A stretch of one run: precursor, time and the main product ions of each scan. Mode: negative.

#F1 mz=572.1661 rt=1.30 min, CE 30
61.988; 3
65.997; 2
74.026; 1
112.040; 15
114.024; 2
240.053; 3
253.080; 3
254.098; 3
258.062; 100
261.045; 1
275.197; 17
276.200; 15
339.121; 6
365.269; 4
383.104; 3

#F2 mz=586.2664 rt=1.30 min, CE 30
61.987; 3
142.047; 10
152.991; 21
204.041; 13
231.071; 11
272.084; 19
303.236; 16
353.137; 11
510.201; 13
586.271; 100

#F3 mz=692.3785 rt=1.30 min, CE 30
421.259; 4
476.281; 4
476.310; 36
503.317; 100

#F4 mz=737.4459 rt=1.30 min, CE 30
548.301; 3
557.469; 1
737.448; 100

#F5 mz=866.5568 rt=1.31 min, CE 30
89.023; 4
117.018; 23
737.423; 4
737.457; 52
748.523; 100
792.537; 24
792.577; 6
806.590; 9
866.555; 25

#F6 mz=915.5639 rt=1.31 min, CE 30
117.018; 36
136.010; 24
163.021; 69
164.018; 34
522.285; 100
725.521; 54

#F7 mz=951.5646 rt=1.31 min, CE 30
722.423; 1
863.460; 1
863.489; 2
919.539; 10
935.565; 1
951.574; 100

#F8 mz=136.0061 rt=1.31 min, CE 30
66.002; 12
79.960; 100
80.966; 51
100.929; 9
109.941; 32

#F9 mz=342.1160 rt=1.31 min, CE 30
65.998; 21
112.017; 55
112.041; 27
124.037; 29
126.027; 87
166.049; 100

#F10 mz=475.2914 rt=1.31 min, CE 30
78.958; 2
152.994; 4
208.040; 1
339.190; 2
375.232; 3
393.240; 38
446.865; 1
448.281; 100

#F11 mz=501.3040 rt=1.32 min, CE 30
78.957; 2
138.055; 3
143.035; 1
151.085; 1
152.986; 2
153.003; 1
208.034; 2
214.066; 2
332.074; 4
383.206; 2
419.252; 30
474.297; 100
474.374; 1

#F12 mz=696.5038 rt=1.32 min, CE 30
669.494; 79
696.508; 100

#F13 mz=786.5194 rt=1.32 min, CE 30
89.024; 1
669.494; 2
696.523; 1
748.172; 1
750.545; 24
750.591; 3
786.528; 100

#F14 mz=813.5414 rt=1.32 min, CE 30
61.988; 100
739.503; 24
739.541; 10
750.557; 5
753.556; 24
786.526; 7

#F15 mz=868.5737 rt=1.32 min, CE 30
89.023; 7
116.926; 1
117.019; 41
570.485; 2
750.550; 100
750.622; 2
750.662; 1
794.556; 1
794.576; 2
868.579; 46

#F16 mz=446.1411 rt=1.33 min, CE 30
61.989; 4
113.065; 8
132.012; 100
133.059; 4
143.023; 7
186.034; 5
186.045; 8
238.053; 3
257.006; 2

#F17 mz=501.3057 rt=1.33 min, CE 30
78.958; 2
112.043; 2
152.994; 3
332.071; 3
419.249; 18
474.297; 100

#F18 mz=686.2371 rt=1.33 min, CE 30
148.005; 8
156.066; 5
163.016; 5
399.138; 100

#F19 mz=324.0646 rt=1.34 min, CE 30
65.997; 30
80.967; 100
112.044; 39
156.014; 62
167.031; 64
177.052; 33
199.064; 17

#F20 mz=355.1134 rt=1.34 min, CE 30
41.998; 5
45.033; 11
89.020; 3
95.015; 14
98.002; 7
98.024; 10
112.016; 35
113.057; 11
114.937; 11
117.021; 8
126.057; 100
141.019; 31
148.987; 21
151.995; 32
154.041; 22
155.035; 4
170.041; 27
226.063; 32
319.227; 66

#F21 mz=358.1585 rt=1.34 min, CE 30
97.026; 3
98.100; 1
107.060; 53
125.059; 12
142.048; 4
142.088; 10
143.034; 5
169.050; 100
169.099; 4

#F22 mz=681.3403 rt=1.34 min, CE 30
45.035; 20
89.022; 23
117.020; 100
301.208; 72
301.231; 31
377.248; 58

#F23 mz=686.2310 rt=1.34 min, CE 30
148.009; 4
152.035; 6
156.062; 5
156.071; 5
163.017; 2
222.071; 7
399.136; 100
492.327; 8

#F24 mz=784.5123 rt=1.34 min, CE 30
148.001; 4
748.520; 46
748.553; 29
784.513; 100

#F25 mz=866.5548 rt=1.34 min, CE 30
45.036; 2
89.024; 10
117.018; 51
179.054; 4
629.221; 8
689.483; 3
748.533; 100
748.584; 5
750.558; 10
765.475; 7
778.549; 2
790.553; 5
792.517; 2
792.559; 32
792.595; 3
839.559; 7
866.552; 22

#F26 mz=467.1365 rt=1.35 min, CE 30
109.040; 4
153.029; 100
234.120; 1

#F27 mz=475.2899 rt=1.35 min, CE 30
78.958; 4
152.996; 3
208.037; 1
375.226; 3
393.239; 47
393.291; 1
448.281; 100
475.285; 1

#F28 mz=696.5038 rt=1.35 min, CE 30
614.456; 3
669.490; 48
669.563; 2
696.502; 100

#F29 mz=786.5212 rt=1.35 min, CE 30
179.054; 1
736.533; 1
748.540; 1
750.549; 29
784.023; 1
786.528; 100

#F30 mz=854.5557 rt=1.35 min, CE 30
45.038; 2
89.023; 13
89.035; 3
116.929; 4
117.018; 75
119.032; 2
179.055; 1
494.363; 2
556.479; 4
736.225; 2
736.531; 96
736.553; 37
736.616; 4
750.548; 3
772.529; 4
780.588; 100
794.561; 2
854.554; 42

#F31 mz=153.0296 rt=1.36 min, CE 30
42.000; 100

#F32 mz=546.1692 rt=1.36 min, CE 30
210.055; 72
401.106; 100
473.122; 54

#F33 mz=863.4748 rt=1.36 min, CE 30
117.011; 2
458.253; 4
686.500; 8
687.528; 22
730.560; 22
745.529; 6
750.555; 28
751.532; 8
751.569; 6
810.672; 3
836.481; 9
836.535; 100
836.569; 47
860.417; 15

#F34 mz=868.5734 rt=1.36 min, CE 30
45.035; 1
89.023; 7
116.929; 1
117.019; 46
570.497; 2
748.166; 2
750.550; 100
868.581; 47

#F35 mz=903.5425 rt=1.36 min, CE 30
507.217; 2
547.208; 1
547.231; 1
726.532; 1
727.506; 2
750.523; 2
750.559; 2
750.591; 1
763.461; 1
763.484; 1
785.454; 2
785.560; 1
868.578; 1
871.561; 1
900.694; 1
903.550; 100

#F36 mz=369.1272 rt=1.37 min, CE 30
92.053; 22
98.009; 12
98.020; 6
110.023; 4
126.055; 100
136.037; 10
138.054; 5
140.018; 53
157.039; 10
165.054; 5
178.058; 6
182.034; 3
184.008; 11
184.067; 3
212.043; 6

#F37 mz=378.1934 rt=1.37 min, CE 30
41.999; 2
61.987; 1
65.998; 7
78.957; 5
89.028; 17
96.007; 23
98.025; 8
106.029; 3
110.024; 2
112.006; 3
112.040; 6
112.045; 3
126.051; 6
128.063; 1
136.007; 10
138.057; 3
139.994; 6
142.051; 17
149.035; 92
150.009; 5
163.048; 2
168.031; 5
177.032; 31
188.005; 9
209.054; 24
234.077; 2
378.191; 100

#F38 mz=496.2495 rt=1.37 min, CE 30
72.992; 6
97.031; 5
141.055; 2
143.033; 46
147.111; 3
156.065; 36
161.041; 19
161.053; 5
171.036; 9
171.066; 11
223.131; 2
227.171; 10
245.188; 13
289.178; 17
307.190; 100

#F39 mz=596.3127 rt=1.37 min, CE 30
152.994; 6
170.998; 4
240.051; 20
280.064; 5
281.246; 21
314.059; 23
407.254; 100
596.315; 16

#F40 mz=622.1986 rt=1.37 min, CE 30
61.985; 7
112.041; 10
223.064; 5
433.269; 19
578.226; 37
578.249; 67
595.365; 98
622.203; 100

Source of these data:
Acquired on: ABI Sciex 6600 TripleTOF
Method: HILIC, negative mode
Run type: pooled QC
This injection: chromatography: HILIC; ACQUITY UPLC BEH Amide (100 x 2.1mm,1.7um); material: Holobiont; sample source: holobiont
Title: Lineage-Specific Thermal Tolerance Mechanisms in Stony and Soft Corals: Insights from Photophysiology and Metabolomics
